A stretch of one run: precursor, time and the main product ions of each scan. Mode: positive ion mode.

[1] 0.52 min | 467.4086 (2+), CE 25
strong (>30%): 90.977 467.414
medium (5-30%): 80.948 81.070 83.086 85.101 95.086 97.101 109.101 137.132 155.142 183.174 194.935 215.229 220.935 262.922 288.922 314.848 349.856 367.867 417.843
weak (<5%): 105.730 123.116 124.652 211.204 215.249 483.008 629.540 905.973

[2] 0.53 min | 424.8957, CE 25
strong (>30%): 90.977 220.934 288.921
medium (5-30%): 356.846
weak (<5%): 158.964 374.861

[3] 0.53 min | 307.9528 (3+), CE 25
strong (>30%): 90.977 243.920 266.928 284.936
medium (5-30%): 164.799 170.956 187.635 190.806 193.542 202.895 220.905 224.895 226.893 230.492 242.908 244.903 258.893 285.011 469.385 686.674

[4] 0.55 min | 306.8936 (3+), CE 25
strong (>30%): 90.977
medium (5-30%): 158.964 216.899 238.907 260.887 289.179
weak (<5%): 214.128 266.892

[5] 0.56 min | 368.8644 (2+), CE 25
strong (>30%): 90.977 220.934
medium (5-30%): 164.920 232.907
weak (<5%): 82.945 95.086 218.337 254.898 327.079

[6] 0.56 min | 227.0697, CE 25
strong (>30%): 90.977
medium (5-30%): 84.960 125.986 143.996 158.964 163.027
weak (<5%): 102.970 167.012

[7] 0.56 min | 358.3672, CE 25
strong (>30%): 358.367
medium (5-30%): 90.977 298.877
weak (<5%): 80.948 116.053 152.949 161.018 168.963 170.957 204.041 220.935 221.938 289.926 290.974 292.095 298.915 316.892 330.896 339.903 340.356

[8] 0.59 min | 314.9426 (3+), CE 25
strong (>30%): 203.127 246.859 250.900 259.190 264.869 268.911
medium (5-30%): 80.948 90.977 121.101 139.112 164.920 178.959 184.888 185.117 206.911 222.905 224.921 232.890 232.924 246.946 273.916 280.233 286.922 287.883 291.926 298.244 310.957
weak (<5%): 167.106 188.899 292.947

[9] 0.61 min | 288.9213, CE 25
strong (>30%): 90.977 220.934

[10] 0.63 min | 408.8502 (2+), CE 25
strong (>30%): 80.948 90.977 340.864
medium (5-30%): 107.967 158.964 164.920 195.122 204.955 214.016 220.935 226.951 232.909 272.943 278.894 282.904 300.915 350.820 350.891 358.876
weak (<5%): 341.027 390.344 397.007

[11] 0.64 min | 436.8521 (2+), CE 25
strong (>30%): 90.977 220.934 288.921
medium (5-30%): 80.948 82.945 96.922 300.894
weak (<5%): 288.957

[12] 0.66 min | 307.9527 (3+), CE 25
strong (>30%): 90.977 266.926
medium (5-30%): 101.692 110.482 192.138 202.895 214.928 220.905 226.893 231.450 240.902 243.922 244.903 258.894 262.887 266.976 273.134 284.936 285.008 290.181 290.213 290.249 637.529

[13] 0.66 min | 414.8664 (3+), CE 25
strong (>30%): 119.085 220.934 278.893 288.921
medium (5-30%): 80.948 89.060 90.977 91.057 133.086 213.781 301.807 344.975 347.040 355.068
weak (<5%): 386.820 1026.738

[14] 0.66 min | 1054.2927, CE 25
strong (>30%): 239.095 299.061 355.069 359.028
medium (5-30%): 77.088 90.977 91.057 156.979 164.070 167.055 221.084 225.042 226.949 281.053 285.007 295.101 349.713 415.037 418.993 429.088 579.299 739.668

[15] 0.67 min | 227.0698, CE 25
strong (>30%): 90.977
medium (5-30%): 84.960 125.986 143.997 158.964 163.027
weak (<5%): 102.970 167.013

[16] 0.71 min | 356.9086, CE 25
strong (>30%): 90.977 220.934 288.921

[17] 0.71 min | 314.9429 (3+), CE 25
strong (>30%): 203.127 250.900 259.189 268.911
medium (5-30%): 80.948 90.977 121.101 139.112 164.920 184.889 185.117 214.514 224.921 232.890 246.859 246.945 264.868 273.918 280.233 286.922 291.926 298.245 310.955
weak (<5%): 178.957 203.107 222.905 287.885 292.946

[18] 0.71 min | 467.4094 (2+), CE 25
strong (>30%): 90.977 467.415
medium (5-30%): 80.948 81.070 83.086 85.101 95.086 97.101 109.101 123.117 155.143 183.174 194.935 211.205 220.935 239.235 262.922 288.920 349.855 399.830 417.839
weak (<5%): 92.335 101.004 217.046 319.988 331.851 790.165

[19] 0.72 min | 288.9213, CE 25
strong (>30%): 90.977 220.934

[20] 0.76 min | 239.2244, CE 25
strong (>30%): 102.128

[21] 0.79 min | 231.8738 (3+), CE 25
strong (>30%): 85.029 173.080
medium (5-30%): 80.948 100.051 133.049 144.101 190.848 208.858 215.126
weak (<5%): 155.070 215.090

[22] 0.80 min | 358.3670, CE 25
strong (>30%): 358.367
medium (5-30%): 198.052 199.055
weak (<5%): 80.948 82.945 91.058 103.039 116.053 133.085 160.033 164.029 174.014 181.073 182.024 182.075 183.027 184.020 196.097 196.864 198.862 217.070 239.080 240.079 242.019 264.021 286.160 291.813 314.103 322.125 340.354

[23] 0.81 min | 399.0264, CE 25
strong (>30%): 399.026
medium (5-30%): 226.045 267.070
weak (<5%): 80.948 96.922 125.009 164.029 184.073

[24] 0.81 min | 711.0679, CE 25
strong (>30%): 213.789 226.046 242.018 256.820 411.346 417.033
medium (5-30%): 80.948 104.921 186.017 213.810 243.022 246.962 249.062 254.824 493.423 521.452

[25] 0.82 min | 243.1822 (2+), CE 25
strong (>30%): 102.091 243.183 302.195
medium (5-30%): 123.117 175.034 193.138 203.052 226.068 303.199 424.305
weak (<5%): 81.070 106.951 111.067 143.031 176.065

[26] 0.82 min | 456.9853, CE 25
strong (>30%): 184.073 399.026
medium (5-30%): 80.948 96.922 164.029 185.076 226.045
weak (<5%): 102.091

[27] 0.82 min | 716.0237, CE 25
strong (>30%): 249.061
medium (5-30%): 89.060 96.922 122.874 133.085 134.017 164.029 184.071 192.040 194.021 226.044 242.017 250.065 256.820 364.976 366.974 519.324 692.231

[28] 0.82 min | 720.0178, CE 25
strong (>30%): 80.948 184.073 194.022 196.865 254.823 256.820
medium (5-30%): 88.917 112.896 134.019 176.066 192.040 198.862 214.217 226.045 242.020 249.060 249.937 250.063 312.780 367.899 370.742 372.736 407.215 428.698 430.694 488.660 546.604 582.272

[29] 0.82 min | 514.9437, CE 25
strong (>30%): 226.045 399.027
medium (5-30%): 80.948 96.922 98.919 160.042 164.029 198.861 204.007 210.049 249.061 270.796 272.794 335.106 379.070 456.982
weak (<5%): 176.069 217.064 445.694

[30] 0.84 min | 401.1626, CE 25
strong (>30%): 80.948 298.137 309.113
medium (5-30%): 90.977 196.865 206.893 207.095 216.922 226.045 249.060 265.034 265.157 266.165 401.167
weak (<5%): 227.050 368.183

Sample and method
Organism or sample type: Homo sapiens
MS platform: ABI Sciex 6600 TripleTOF
Sample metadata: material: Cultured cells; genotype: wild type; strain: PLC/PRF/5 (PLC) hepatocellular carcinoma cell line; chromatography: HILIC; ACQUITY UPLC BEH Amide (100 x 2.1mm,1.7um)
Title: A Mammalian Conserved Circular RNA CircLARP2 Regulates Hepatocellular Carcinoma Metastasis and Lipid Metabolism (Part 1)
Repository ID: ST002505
